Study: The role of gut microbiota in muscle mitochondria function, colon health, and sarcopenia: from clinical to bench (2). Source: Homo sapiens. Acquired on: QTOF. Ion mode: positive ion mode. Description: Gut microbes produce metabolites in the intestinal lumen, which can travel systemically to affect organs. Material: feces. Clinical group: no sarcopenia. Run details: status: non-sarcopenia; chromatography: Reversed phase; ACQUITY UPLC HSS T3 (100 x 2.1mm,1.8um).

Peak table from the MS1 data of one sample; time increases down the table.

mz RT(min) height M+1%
273.217 2.26 6.1e2 -
157.085 2.26 5.1e2 -
222.078 2.26 5.0e2 -
184.133 2.26 4.9e2 -
116.071 2.26 4.0e2 -
258.113 2.26 3.7e2 -
255.085 2.26 3.5e2 -
150.077 2.27 4.6e2 -
70.065 2.27 3.4e2 -
227.034 2.27 3.3e2 -
320.992 2.28 6.8e2 -
306.029 2.28 2.9e2 -
145.134 2.28 6.5e2 -
144.021 2.28 5.9e2 -
122.964 2.28 5.1e2 -
287.034 2.28 4.9e2 -
123.508 2.28 4.5e2 -
148.040 2.28 4.4e2 -
134.060 2.28 4.2e2 -
350.146 2.29 8.8e2 -
354.188 2.29 6.0e2 -
206.045 2.29 5.5e2 -
238.108 2.29 3.9e2 -
100.506 2.29 3.3e2 -
81.017 2.29 2.9e2 -
332.206 2.30 7.8e2 -
259.202 2.30 5.9e2 -
94.041 2.30 3.8e2 -
453.179 2.30 3.1e2 -
254.103 2.31 7.9e2 -
253.128 2.31 5.0e2 -
295.078 2.31 4.7e2 -
105.069 2.31 4.4e2 -
78.023 2.31 3.9e2 -
223.094 2.32 5.0e2 -
170.081 2.32 4.5e2 -
224.128 2.32 3.9e2 -
79.055 2.32 3.2e2 -
290.124 2.33 6.9e2 -
269.099 2.33 6.3e2 -
126.022 2.33 4.0e2 -
84.081 2.33 2.9e2 -
331.949 2.33 2.9e2 -
214.051 2.33 4.2e2 -
97.065 2.33 3.8e2 -
455.213 2.33 3.7e2 -
133.031 2.33 2.9e2 -
201.104 2.33 2.9e2 -
459.145 2.34 4.3e2 -
109.065 2.34 3.6e2 -
265.154 2.34 3.3e2 -
267.133 2.34 3.2e2 -
74.932 2.34 2.6e2 -
195.102 2.35 4.6e2 -
174.058 2.35 4.2e2 -
87.044 2.35 3.9e2 -
209.122 2.36 7.5e2 -
163.117 2.36 5.3e2 -
151.091 2.36 3.8e2 -
91.015 2.36 2.9e2 -
150.085 2.37 5.3e2 -
218.138 2.37 4.7e2 -
322.150 2.37 3.6e2 -
289.124 2.37 3.2e2 -
287.196 2.38 4.6e2 -
277.106 2.38 9.0e2 -
256.175 2.38 8.8e2 -
232.101 2.38 7.6e2 -
144.081 2.38 5.0e2 -
236.091 2.38 3.8e2 -
701.281 2.38 3.0e2 -
234.116 2.39 8.0e2 -
159.091 2.39 5.6e2 -
195.065 2.39 3.6e2 -
245.185 2.39 3.1e2 -
158.938 2.39 2.8e2 -
231.170 2.40 8.2e2 -
146.118 2.40 6.3e2 -
255.084 2.40 3.3e2 -
115.956 2.40 2.9e2 -
56.966 2.41 3.4e2 -
268.165 2.42 4.0e2 -
321.164 2.42 3.3e2 -
317.206 2.43 8.9e2 -
118.066 2.43 6.1e2 -
539.229 2.43 6.1e2 -
119.073 2.43 6.6e2 -
141.006 2.43 3.8e2 -
209.128 2.44 8.9e2 -
91.055 2.44 6.6e2 -
293.185 2.44 5.6e2 -
167.071 2.44 3.6e2 -
331.949 2.44 3.2e2 -
74.932 2.44 3.1e2 -
155.070 2.45 4.5e2 -
235.107 2.46 8.0e2 -
126.999 2.46 2.9e2 -
130.160 2.46 2.8e2 -
293.063 2.47 6.8e2 -
254.139 2.48 4.5e2 -
